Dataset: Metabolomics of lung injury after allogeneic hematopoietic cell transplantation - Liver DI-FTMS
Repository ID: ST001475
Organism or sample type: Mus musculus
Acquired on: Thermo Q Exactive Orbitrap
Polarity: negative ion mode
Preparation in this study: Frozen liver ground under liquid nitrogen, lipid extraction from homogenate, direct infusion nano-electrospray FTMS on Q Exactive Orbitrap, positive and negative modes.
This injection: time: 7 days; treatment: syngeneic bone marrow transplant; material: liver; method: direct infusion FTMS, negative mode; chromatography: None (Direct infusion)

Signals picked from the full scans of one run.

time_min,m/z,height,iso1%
2.95,940.726,1.0e5,83
2.95,865.707,7.7e4,-
2.95,802.576,7.0e4,-
2.95,802.517,6.9e4,-
3.04,824.577,2.5e5,-
3.04,905.768,1.3e5,-
3.04,852.590,1.0e5,-
3.04,799.547,8.2e4,-
3.04,909.783,8.1e4,-
3.04,679.509,7.6e4,-
3.04,835.648,7.6e4,-
3.13,744.530,7.9e4,-
3.13,903.772,7.7e4,-
3.31,915.723,4.0e5,-
3.31,869.568,2.5e5,-
3.31,920.748,2.3e5,-
3.31,919.746,2.3e5,-
3.31,904.766,1.2e5,-
3.31,743.544,1.0e5,-
3.31,905.334,9.8e4,-
3.31,898.755,9.2e4,-
3.31,911.692,7.5e4,-
3.31,901.765,7.5e4,-
3.31,900.762,7.3e4,-
3.31,857.590,7.2e4,-
3.31,941.732,6.8e4,-
3.31,925.765,6.8e4,-
3.40,903.756,9.8e4,-
3.49,923.758,8.2e4,-
3.58,919.739,2.3e5,-
3.58,849.580,2.1e5,79
3.58,631.490,7.8e4,-
3.58,774.567,6.8e4,-
3.58,720.591,6.5e4,-
3.67,1568.775,6.9e4,-
3.76,872.577,1.3e5,60
3.85,216.082,8.5e5,-
3.85,826.584,1.3e5,-
3.85,792.547,1.3e5,-
3.85,827.587,1.2e5,-
3.85,915.705,7.9e4,-
3.94,923.755,9.0e4,-
3.94,835.648,8.4e4,-
4.03,890.711,3.5e5,-
4.03,317.226,9.3e4,-
4.03,629.484,7.7e4,-
4.12,907.784,1.1e5,-
4.20,768.547,2.7e5,-
4.20,853.594,9.2e4,-
4.29,849.571,2.0e5,-
4.29,825.580,1.8e5,-
4.29,905.769,1.2e5,-
4.38,216.082,8.1e5,10
4.38,909.784,7.4e4,-
4.38,715.513,7.2e4,-
4.47,910.555,8.9e4,-
4.47,800.538,8.5e4,-
4.56,743.543,1.1e5,-
4.56,773.535,9.1e4,-
4.56,815.521,8.7e4,-
4.56,801.572,8.2e4,-
4.56,768.520,7.9e4,-
4.56,657.506,6.6e4,-
4.65,799.534,9.0e4,-
4.65,748.523,8.6e4,-
4.65,1524.801,6.9e4,-
4.74,1449.984,7.0e4,-
4.74,250.976,6.6e4,-
4.83,216.082,8.5e5,-
4.83,849.580,2.1e5,-
4.83,902.762,1.2e5,-
4.83,852.591,1.0e5,-
4.83,769.514,7.6e4,-
4.83,287.142,7.0e4,-
4.92,886.555,3.0e6,-
4.92,825.581,1.8e5,-
4.92,859.535,8.4e4,-
4.92,862.555,7.6e4,-
4.92,864.561,7.2e4,-
5.01,873.575,8.6e4,-
5.01,1387.818,7.7e4,-
5.01,862.537,7.7e4,-
5.10,202.078,6.7e5,-
5.19,1087.837,8.4e4,-
5.28,795.544,7.0e5,-
5.28,1219.821,1.0e5,-
5.28,1272.818,8.6e4,-
5.46,921.338,6.2e4,-
5.55,852.590,9.9e4,-
5.64,872.574,1.2e5,-
5.64,475.290,8.2e4,-
5.73,915.723,3.2e5,-
5.73,836.618,7.0e4,-
5.82,886.555,2.8e6,-
5.82,1287.825,9.4e4,-
5.82,940.725,7.5e4,-
5.82,1421.704,6.9e4,-
5.91,768.547,2.5e5,-
5.91,852.589,1.0e5,-
5.91,898.755,8.7e4,-
